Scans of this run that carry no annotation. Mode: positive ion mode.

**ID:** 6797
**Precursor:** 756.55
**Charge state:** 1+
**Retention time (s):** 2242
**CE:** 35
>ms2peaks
{275.24, 4}
{350.51, 6}
{371.26, 4}
{413.28, 13}
{422.41, 13}
{431.29, 7}
{455.01, 4}
{478.57, 44}
{496.64, 13}
{500.34, 100}
{502.23, 3}
{538.35, 6}
{573.48, 43}
{615.74, 4}
{623.60, 4}
{636.27, 4}
{658.51, 5}
{684.43, 17}
{721.78, 30}
//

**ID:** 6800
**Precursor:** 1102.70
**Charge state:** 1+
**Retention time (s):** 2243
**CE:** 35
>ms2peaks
{339.17, 7}
{357.14, 3}
{372.35, 3}
{391.13, 4}
{392.40, 3}
{485.34, 19}
{486.25, 20}
{487.29, 9}
{504.28, 5}
{505.25, 4}
{514.18, 4}
{536.29, 3}
{598.35, 4}
{607.24, 11}
{608.26, 6}
{619.21, 3}
{633.14, 4}
{647.26, 34}
{648.25, 24}
{665.25, 100}
{666.23, 83}
{745.28, 3}
{746.23, 4}
{834.64, 4}
{874.23, 3}
{891.22, 4}
{892.36, 10}
{893.39, 7}
{970.45, 3}
{971.42, 7}
{989.53, 5}
{1043.34, 9}
{1044.45, 21}
{1074.66, 3}
{1083.52, 17}
{1084.47, 39}
//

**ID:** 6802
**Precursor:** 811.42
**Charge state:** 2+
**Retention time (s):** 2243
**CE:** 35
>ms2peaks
{308.16, 3}
{439.19, 3}
{665.83, 12}
{666.54, 13}
{671.15, 2}
{680.07, 67}
{680.98, 12}
{722.62, 19}
{723.40, 4}
{727.98, 6}
{736.58, 100}
{737.47, 16}
{780.22, 2}
{787.66, 6}
{788.46, 14}
{793.11, 7}
{793.81, 4}
{994.38, 5}
{995.39, 3}
{1065.41, 8}
{1066.46, 7}
{1164.43, 20}
{1165.49, 14}
{1166.55, 5}
{1221.45, 9}
{1222.42, 8}
{1223.40, 2}
//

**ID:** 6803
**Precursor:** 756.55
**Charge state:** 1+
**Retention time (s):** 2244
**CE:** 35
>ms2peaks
{295.98, 5}
{336.06, 6}
{416.10, 11}
{425.21, 5}
{440.94, 25}
{477.86, 40}
{478.52, 23}
{496.36, 59}
{500.41, 100}
{544.31, 9}
{547.14, 9}
{559.47, 7}
{566.56, 6}
{573.52, 18}
{579.58, 3}
{615.64, 10}
{616.38, 6}
{631.64, 9}
{675.92, 14}
{684.99, 4}
{710.17, 13}
{724.71, 12}
{742.37, 4}
//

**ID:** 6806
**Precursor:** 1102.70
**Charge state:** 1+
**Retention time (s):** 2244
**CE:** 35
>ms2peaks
{339.19, 8}
{340.18, 2}
{372.16, 4}
{391.24, 2}
{485.29, 24}
{486.22, 22}
{487.34, 10}
{504.31, 4}
{505.28, 2}
{514.19, 3}
{519.66, 3}
{536.07, 2}
{580.17, 3}
{598.18, 3}
{607.22, 6}
{608.28, 11}
{632.33, 5}
{633.29, 3}
{638.39, 2}
{647.32, 26}
{648.26, 25}
{665.22, 81}
{666.26, 100}
{746.16, 6}
{834.15, 4}
{875.22, 3}
{891.28, 3}
{892.36, 9}
{893.36, 11}
{971.38, 4}
{989.55, 7}
{1043.51, 6}
{1044.44, 26}
{1074.41, 2}
{1083.62, 5}
{1084.54, 39}
//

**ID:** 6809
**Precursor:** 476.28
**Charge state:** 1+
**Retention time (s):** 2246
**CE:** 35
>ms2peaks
{335.27, 100}
{458.25, 3}
//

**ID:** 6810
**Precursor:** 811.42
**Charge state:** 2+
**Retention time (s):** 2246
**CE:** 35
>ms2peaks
{308.13, 4}
{421.32, 2}
{439.29, 2}
{456.21, 3}
{538.29, 3}
{611.91, 2}
{666.03, 23}
{666.88, 6}
{671.25, 2}
{671.90, 3}
{680.08, 83}
{680.98, 14}
{722.68, 19}
{723.44, 6}
{727.73, 7}
{728.56, 3}
{736.58, 100}
{737.37, 22}
{738.03, 4}
{788.09, 14}
{788.95, 5}
{793.20, 8}
{794.12, 3}
{994.41, 5}
{995.50, 4}
{1065.41, 9}
{1066.46, 8}
{1164.49, 20}
{1165.46, 19}
{1166.50, 6}
{1221.51, 9}
{1222.45, 10}
{1223.55, 3}
//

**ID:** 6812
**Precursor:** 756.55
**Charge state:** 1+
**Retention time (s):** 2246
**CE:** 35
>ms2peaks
{311.57, 11}
{313.25, 8}
{398.42, 6}
{441.51, 8}
{457.17, 19}
{478.34, 51}
{496.42, 31}
{500.36, 100}
{527.27, 5}
{593.22, 4}
{596.15, 11}
{615.28, 30}
{616.69, 9}
{622.00, 6}
{658.49, 10}
{695.28, 8}
{696.92, 11}
{724.88, 5}
//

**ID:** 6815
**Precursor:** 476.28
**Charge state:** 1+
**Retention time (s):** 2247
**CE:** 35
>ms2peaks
{335.23, 100}
{458.26, 3}
//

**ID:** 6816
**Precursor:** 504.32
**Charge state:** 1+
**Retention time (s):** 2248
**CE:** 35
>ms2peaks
{184.11, 6}
{215.16, 18}
{227.22, 2}
{231.18, 2}
{233.22, 35}
{235.29, 4}
{307.18, 12}
{325.15, 100}
{329.17, 3}
{341.36, 8}
{359.18, 7}
{377.14, 13}
{395.19, 12}
{469.18, 28}
{484.80, 3}
{486.44, 61}
{487.32, 7}
//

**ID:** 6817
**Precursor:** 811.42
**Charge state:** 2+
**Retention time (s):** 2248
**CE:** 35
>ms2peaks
{308.19, 6}
{421.24, 3}
{439.12, 3}
{611.92, 3}
{658.05, 3}
{665.85, 17}
{666.51, 22}
{671.48, 3}
{679.82, 58}
{680.48, 63}
{681.54, 4}
{722.62, 26}
{723.50, 6}
{727.75, 9}
{728.64, 3}
{736.24, 74}
{736.97, 100}
{737.91, 6}
{780.41, 3}
{788.05, 20}
{788.90, 5}
{793.19, 12}
{793.99, 8}
{994.41, 7}
{995.43, 5}
{1065.42, 15}
{1066.38, 9}
{1067.42, 4}
{1164.49, 32}
{1165.47, 26}
{1166.54, 8}
{1221.45, 17}
{1222.53, 13}
{1223.48, 4}
{1358.62, 3}
{1359.65, 3}
//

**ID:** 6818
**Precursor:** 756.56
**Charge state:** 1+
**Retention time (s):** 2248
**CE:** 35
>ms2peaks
{269.25, 7}
{432.05, 6}
{478.57, 31}
{496.25, 61}
{500.36, 100}
{510.22, 14}
{518.39, 25}
{550.02, 14}
{560.62, 7}
{573.39, 8}
{610.48, 11}
{614.01, 4}
{615.45, 11}
{655.15, 19}
{658.59, 10}
{700.11, 12}
{711.83, 5}
{730.22, 6}
//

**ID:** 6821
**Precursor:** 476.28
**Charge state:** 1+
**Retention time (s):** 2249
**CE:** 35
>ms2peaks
{335.27, 100}
{458.10, 3}
//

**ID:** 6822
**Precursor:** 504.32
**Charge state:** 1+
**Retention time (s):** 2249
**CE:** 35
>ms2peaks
{184.21, 8}
{215.24, 15}
{233.22, 32}
{307.21, 17}
{323.20, 2}
{325.12, 100}
{341.24, 8}
{359.32, 11}
{377.19, 16}
{395.22, 19}
{469.08, 31}
{485.98, 18}
{486.66, 41}
//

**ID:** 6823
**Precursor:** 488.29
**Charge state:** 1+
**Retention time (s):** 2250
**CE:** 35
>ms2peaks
{145.33, 5}
{157.10, 8}
{161.22, 5}
{185.24, 5}
{232.17, 7}
{233.19, 5}
{257.31, 5}
{289.48, 4}
{295.35, 4}
{304.45, 6}
{317.30, 5}
{320.17, 4}
{323.39, 7}
{325.14, 40}
{326.35, 73}
{343.22, 12}
{344.15, 11}
{349.16, 4}
{350.34, 7}
{360.32, 8}
{377.45, 4}
{378.39, 14}
{391.19, 11}
{392.30, 7}
{396.15, 27}
{409.25, 9}
{410.16, 8}
{416.26, 10}
{429.11, 4}
{432.29, 11}
{433.49, 25}
{434.29, 28}
{451.27, 32}
{452.24, 20}
{469.96, 100}
{471.12, 12}
//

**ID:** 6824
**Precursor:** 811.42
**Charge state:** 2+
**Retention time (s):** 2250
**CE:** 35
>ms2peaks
{308.25, 3}
{439.15, 2}
{666.09, 22}
{666.94, 6}
{679.72, 32}
{680.33, 35}
{681.03, 12}
{722.61, 15}
{723.40, 3}
{728.15, 6}
{736.55, 100}
{737.50, 13}
{780.29, 4}
{788.13, 17}
{793.02, 7}
{794.00, 4}
{994.32, 5}
{995.45, 3}
{1065.38, 8}
{1066.36, 5}
{1164.41, 14}
{1165.42, 17}
{1166.57, 4}
{1221.45, 11}
{1222.60, 10}
//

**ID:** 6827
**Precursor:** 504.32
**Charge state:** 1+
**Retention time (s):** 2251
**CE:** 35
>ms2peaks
{159.12, 2}
{184.06, 13}
{215.21, 21}
{233.12, 44}
{235.29, 6}
{251.26, 2}
{275.28, 3}
{293.35, 3}
{295.12, 2}
{299.50, 3}
{305.12, 3}
{307.21, 18}
{323.21, 4}
{325.20, 100}
{341.17, 9}
{359.20, 18}
{377.31, 32}
{394.45, 2}
{395.21, 22}
{450.96, 4}
{466.41, 2}
{469.23, 47}
{486.36, 51}
{487.26, 4}
//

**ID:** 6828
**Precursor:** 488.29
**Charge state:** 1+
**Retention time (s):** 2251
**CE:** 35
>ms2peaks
{149.16, 10}
{215.32, 6}
{231.33, 6}
{233.20, 6}
{246.15, 8}
{258.33, 14}
{312.07, 7}
{317.46, 13}
{325.34, 38}
{326.29, 29}
{335.24, 9}
{342.07, 8}
{343.12, 7}
{344.32, 15}
{348.99, 6}
{360.30, 25}
{365.21, 11}
{367.43, 27}
{374.31, 8}
{378.14, 7}
{390.06, 7}
{390.78, 7}
{392.39, 15}
{395.33, 18}
{396.47, 6}
{410.38, 14}
{431.38, 6}
{433.34, 12}
{434.26, 23}
{441.99, 9}
{446.63, 11}
{451.13, 21}
{452.22, 10}
{469.17, 66}
{470.24, 100}
{478.68, 19}
//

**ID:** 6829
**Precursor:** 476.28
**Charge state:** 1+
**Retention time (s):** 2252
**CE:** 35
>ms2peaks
{335.25, 100}
{458.14, 4}
//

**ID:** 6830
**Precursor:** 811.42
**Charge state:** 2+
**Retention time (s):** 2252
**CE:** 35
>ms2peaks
{308.18, 5}
{421.36, 3}
{456.17, 3}
{533.39, 2}
{538.27, 2}
{609.45, 2}
{658.20, 2}
{666.02, 37}
{666.82, 7}
{671.45, 3}
{679.73, 55}
{680.51, 78}
{722.62, 28}
{723.46, 9}
{727.60, 9}
{728.34, 3}
{736.28, 84}
{737.02, 100}
{780.31, 3}
{788.07, 25}
{788.96, 7}
{793.22, 12}
{794.01, 4}
{795.30, 2}
{994.40, 6}
{995.38, 5}
{1065.49, 13}
{1066.42, 7}
{1067.43, 2}
{1136.44, 3}
{1164.45, 28}
{1165.42, 25}
{1166.41, 9}
{1221.45, 12}
{1222.47, 13}
{1223.46, 3}
//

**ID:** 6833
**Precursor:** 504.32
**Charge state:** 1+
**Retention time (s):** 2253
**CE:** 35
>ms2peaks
{159.34, 4}
{184.13, 23}
{204.82, 3}
{213.32, 3}
{215.23, 11}
{221.06, 3}
{224.93, 2}
{227.16, 4}
{233.20, 31}
{239.18, 3}
{243.29, 3}
{251.25, 4}
{273.35, 3}
{277.29, 3}
{281.19, 8}
{287.44, 3}
{289.18, 3}
{295.49, 3}
{299.25, 5}
{307.14, 13}
{311.46, 2}
{312.22, 2}
{313.07, 5}
{317.25, 3}
{323.36, 6}
{325.22, 100}
{329.06, 12}
{340.34, 4}
{341.29, 20}
{359.09, 23}
{377.17, 59}
{395.16, 30}
{445.39, 3}
{469.17, 80}
{486.23, 57}
{486.98, 14}
//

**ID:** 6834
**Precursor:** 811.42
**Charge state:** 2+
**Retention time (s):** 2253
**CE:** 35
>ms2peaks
{308.22, 3}
{456.19, 2}
{658.10, 3}
{666.09, 24}
{666.99, 4}
{680.07, 71}
{681.07, 14}
{722.63, 19}
{723.48, 5}
{727.67, 7}
{728.39, 4}
{736.56, 100}
{737.40, 23}
{780.23, 2}
{787.73, 7}
{788.47, 16}
{793.11, 6}
{794.01, 3}
{994.41, 5}
{995.41, 3}
{1065.37, 9}
{1066.48, 6}
{1067.44, 2}
{1164.47, 19}
{1165.45, 17}
{1166.53, 6}
{1221.42, 10}
{1222.45, 8}
{1223.41, 3}
{1359.73, 2}
//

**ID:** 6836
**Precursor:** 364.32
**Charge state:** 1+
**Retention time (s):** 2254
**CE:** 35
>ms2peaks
{121.20, 3}
{135.23, 3}
{149.12, 4}
{163.23, 2}
{305.26, 100}
//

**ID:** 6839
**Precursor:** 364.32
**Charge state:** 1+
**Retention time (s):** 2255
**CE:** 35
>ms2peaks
{121.17, 3}
{135.22, 3}
{149.19, 3}
{163.26, 2}
{305.21, 100}
//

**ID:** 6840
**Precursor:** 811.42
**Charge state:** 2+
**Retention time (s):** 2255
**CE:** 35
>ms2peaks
{308.28, 4}
{421.28, 2}
{456.24, 3}
{538.20, 3}
{555.25, 2}
{666.02, 32}
{666.93, 9}
{671.63, 3}
{680.10, 97}
{680.94, 17}
{682.82, 2}
{714.48, 3}
{722.66, 23}
{723.56, 4}
{727.65, 7}
{728.32, 5}
{736.27, 53}
{736.97, 100}
{737.89, 6}
{780.34, 3}
{787.80, 9}
{788.47, 17}
{793.06, 8}
{794.06, 9}
{994.38, 4}
{995.35, 4}
{1065.36, 11}
{1066.33, 9}
{1067.50, 2}
{1164.50, 25}
{1165.44, 19}
{1166.49, 7}
{1221.46, 10}
{1222.45, 13}
{1223.55, 4}
//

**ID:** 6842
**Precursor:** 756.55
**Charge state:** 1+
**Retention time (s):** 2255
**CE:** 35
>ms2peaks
{269.91, 5}
{294.34, 11}
{303.43, 18}
{478.39, 49}
{496.33, 46}
{500.22, 100}
{504.56, 12}
{518.22, 30}
{681.93, 14}
{720.13, 38}
{724.38, 18}
{740.21, 18}
//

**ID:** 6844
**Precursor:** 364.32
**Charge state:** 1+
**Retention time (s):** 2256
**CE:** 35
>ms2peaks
{121.19, 3}
{135.12, 3}
{149.22, 4}
{305.22, 100}
//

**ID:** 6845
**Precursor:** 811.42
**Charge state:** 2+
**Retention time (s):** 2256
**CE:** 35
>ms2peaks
{308.12, 4}
{456.18, 2}
{665.75, 14}
{666.48, 14}
{671.26, 3}
{680.01, 64}
{680.88, 13}
{722.29, 8}
{723.04, 13}
{727.66, 7}
{728.36, 4}
{736.57, 100}
{737.39, 21}
{787.74, 8}
{788.55, 10}
{793.13, 8}
{794.00, 3}
{994.31, 5}
{995.34, 2}
{1065.37, 9}
{1066.38, 7}
{1067.38, 2}
{1164.44, 18}
{1165.40, 15}
{1166.46, 4}
{1221.43, 9}
{1222.45, 9}
{1223.40, 3}
//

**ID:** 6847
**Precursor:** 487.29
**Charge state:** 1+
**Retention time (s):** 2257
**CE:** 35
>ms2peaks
{173.25, 15}
{215.38, 10}
{231.25, 6}
{233.51, 20}
{275.48, 8}
{285.18, 6}
{293.13, 19}
{305.04, 10}
{319.15, 22}
{320.84, 16}
{325.39, 84}
{330.10, 9}
{342.94, 100}
{349.66, 5}
{351.28, 8}
{359.86, 25}
{377.56, 15}
{381.01, 5}
{391.41, 5}
{405.56, 25}
{409.14, 45}
{413.27, 17}
{423.38, 22}
{431.17, 81}
{433.07, 27}
{437.73, 28}
{441.51, 13}
{451.27, 65}
{458.58, 26}
{459.44, 8}
{469.31, 85}
{470.05, 10}
{478.14, 5}
//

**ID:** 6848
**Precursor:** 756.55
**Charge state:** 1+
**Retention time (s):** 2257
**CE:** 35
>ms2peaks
{335.28, 7}
{477.97, 35}
{496.39, 71}
{500.46, 100}
{506.47, 23}
{518.39, 22}
{529.33, 9}
{573.51, 38}
{593.43, 14}
{626.50, 12}
{640.60, 24}
{658.48, 24}
//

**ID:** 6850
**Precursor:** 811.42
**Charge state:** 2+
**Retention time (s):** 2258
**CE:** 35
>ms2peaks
{308.24, 3}
{421.25, 2}
{456.23, 2}
{538.22, 2}
{666.12, 23}
{667.06, 6}
{671.42, 2}
{680.11, 64}
{680.99, 14}
{713.81, 2}
{722.68, 18}
{723.64, 5}
{727.64, 4}
{728.43, 6}
{736.63, 100}
{737.56, 22}
{780.14, 3}
{787.87, 6}
{788.55, 13}
{792.66, 3}
{793.38, 5}
{793.99, 3}
{994.41, 4}
{995.41, 3}
{1065.45, 7}
{1066.43, 6}
{1164.41, 14}
{1165.46, 17}
{1166.46, 6}
{1221.48, 10}
{1222.46, 8}
{1223.55, 4}
//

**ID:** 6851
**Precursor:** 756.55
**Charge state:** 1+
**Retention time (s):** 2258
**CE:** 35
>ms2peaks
{457.18, 5}
{478.39, 100}
{496.39, 45}
{500.33, 67}
{518.17, 23}
{571.46, 5}
{573.40, 8}
{609.33, 14}
{615.16, 11}
{615.79, 8}
{636.65, 8}
{642.55, 3}
{681.46, 7}
{694.35, 7}
{733.25, 12}
//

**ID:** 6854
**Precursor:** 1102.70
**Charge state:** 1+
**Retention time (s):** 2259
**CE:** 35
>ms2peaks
{339.12, 9}
{340.17, 3}
{357.25, 3}
{372.13, 6}
{373.08, 3}
{391.31, 3}
{485.24, 17}
{486.25, 19}
{487.14, 5}
{504.21, 11}
{505.14, 5}
{514.13, 4}
{515.11, 3}
{536.29, 3}
{599.38, 4}
{607.31, 11}
{608.29, 13}
{632.35, 5}
{633.32, 4}
{637.34, 3}
{647.28, 36}
{648.26, 26}
{665.23, 100}
{666.21, 99}
{713.38, 3}
{746.32, 4}
{891.51, 5}
{892.39, 9}
{893.49, 6}
{971.50, 9}
{989.33, 6}
{1043.34, 6}
{1044.34, 28}
{1074.36, 4}
{1083.70, 12}
{1084.48, 42}
//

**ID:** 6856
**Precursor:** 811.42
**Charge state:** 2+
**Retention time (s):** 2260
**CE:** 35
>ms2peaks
{308.15, 3}
{421.21, 3}
{439.35, 2}
{538.26, 2}
{657.64, 4}
{666.13, 28}
{667.04, 7}
{671.76, 2}
{679.75, 38}
{680.42, 63}
{681.29, 5}
{713.99, 2}
{722.62, 25}
{723.30, 7}
{727.56, 6}
{728.51, 4}
{736.28, 55}
{736.94, 100}
{737.93, 4}
{780.30, 2}
{788.01, 19}
{788.78, 7}
{793.12, 8}
{793.96, 6}
{994.34, 5}
{995.39, 6}
{1065.41, 14}
{1066.38, 9}
{1067.31, 4}
{1137.72, 2}
{1164.48, 25}
{1165.46, 23}
{1166.55, 7}
{1221.43, 11}
{1222.47, 13}
{1223.46, 4}
//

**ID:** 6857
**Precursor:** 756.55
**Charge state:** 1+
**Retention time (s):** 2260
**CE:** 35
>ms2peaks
{342.66, 24}
{478.45, 82}
{491.24, 11}
{492.11, 8}
{496.46, 48}
{500.24, 100}
{517.60, 10}
{573.48, 16}
{597.52, 16}
{642.54, 11}
{657.31, 26}
{733.69, 19}
//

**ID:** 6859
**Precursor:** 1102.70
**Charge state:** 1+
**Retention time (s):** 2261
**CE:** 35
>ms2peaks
{339.27, 6}
{357.19, 6}
{372.23, 3}
{391.24, 5}
{392.34, 3}
{485.27, 18}
{486.19, 25}
{487.26, 7}
{504.50, 3}
{505.38, 5}
{514.36, 3}
{536.22, 5}
{599.33, 3}
{607.23, 6}
{608.32, 8}
{620.30, 4}
{632.46, 4}
{633.28, 4}
{647.30, 22}
{648.35, 31}
{665.23, 89}
{666.29, 100}
{746.30, 3}
{834.34, 4}
{835.25, 4}
{860.39, 4}
{874.47, 4}
{891.60, 3}
{892.33, 8}
{893.31, 8}
{971.56, 7}
{989.17, 4}
{1043.33, 7}
{1044.31, 20}
{1083.83, 10}
{1084.63, 39}
//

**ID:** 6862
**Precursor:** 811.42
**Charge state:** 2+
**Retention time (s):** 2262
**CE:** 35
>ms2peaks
{308.16, 4}
{421.36, 4}
{439.29, 2}
{611.57, 2}
{626.19, 2}
{666.10, 30}
{666.91, 7}
{680.10, 85}
{680.93, 23}
{691.51, 3}
{722.65, 21}
{723.76, 2}
{727.18, 4}
{728.00, 10}
{729.13, 3}
{736.24, 45}
{736.93, 100}
{737.85, 4}
{780.05, 3}
{781.26, 2}
{788.20, 18}
{789.04, 4}
{792.78, 3}
{793.57, 12}
{794.47, 3}
{994.36, 6}
{995.44, 4}
{1065.31, 9}
{1066.39, 12}
{1067.41, 4}
{1164.48, 21}
{1165.51, 25}
{1166.47, 8}
{1221.47, 10}
{1222.47, 17}
{1223.56, 4}
//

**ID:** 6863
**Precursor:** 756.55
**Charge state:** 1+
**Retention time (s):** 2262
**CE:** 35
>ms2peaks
{299.31, 7}
{313.32, 6}
{390.42, 9}
{478.59, 29}
{496.24, 27}
{500.30, 100}
{573.47, 52}
{676.61, 16}
{697.22, 7}
{700.13, 36}
{738.09, 32}
{739.95, 28}
//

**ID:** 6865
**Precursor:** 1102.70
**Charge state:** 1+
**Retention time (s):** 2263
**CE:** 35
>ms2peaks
{339.19, 10}
{340.23, 3}
{391.21, 3}
{485.26, 21}
{486.24, 23}
{487.17, 6}
{504.25, 5}
{505.18, 5}
{514.34, 4}
{535.29, 3}
{536.33, 4}
{599.30, 4}
{607.31, 10}
{608.29, 7}
{619.52, 2}
{632.24, 3}
{633.29, 4}
{637.30, 4}
{647.30, 24}
{648.34, 28}
{665.25, 79}
{666.31, 100}
{746.35, 3}
{835.24, 3}
{860.32, 4}
{874.31, 2}
{876.44, 2}
{891.53, 3}
{892.34, 7}
{893.39, 8}
{971.44, 4}
{989.48, 5}
{1043.80, 9}
{1044.48, 21}
{1083.40, 7}
{1084.55, 42}
//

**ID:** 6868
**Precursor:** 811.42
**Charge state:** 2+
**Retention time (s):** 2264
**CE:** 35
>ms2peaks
{308.26, 2}
{421.24, 3}
{456.23, 2}
{538.22, 3}
{665.77, 11}
{666.53, 15}
{671.10, 3}
{680.03, 66}
{680.93, 13}
{722.29, 9}
{723.01, 14}
{727.59, 7}
{728.40, 3}
{736.52, 100}
{737.41, 20}
{780.42, 2}
{787.98, 16}
{788.86, 4}
{792.62, 2}
{793.50, 8}
{794.41, 3}
{994.28, 4}
{995.21, 3}
{1065.29, 8}
{1066.36, 7}
{1067.38, 2}
{1164.47, 20}
{1165.53, 14}
{1166.51, 4}
{1221.48, 11}
{1222.46, 7}
{1223.48, 3}
//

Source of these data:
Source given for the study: Spinacia oleracea
Instrument: LTQ-FT (Thermo Fisher Scientific)
Run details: organism: Spinacia oleracea; treatment: normal film; cultivar: Wasesaradaakari
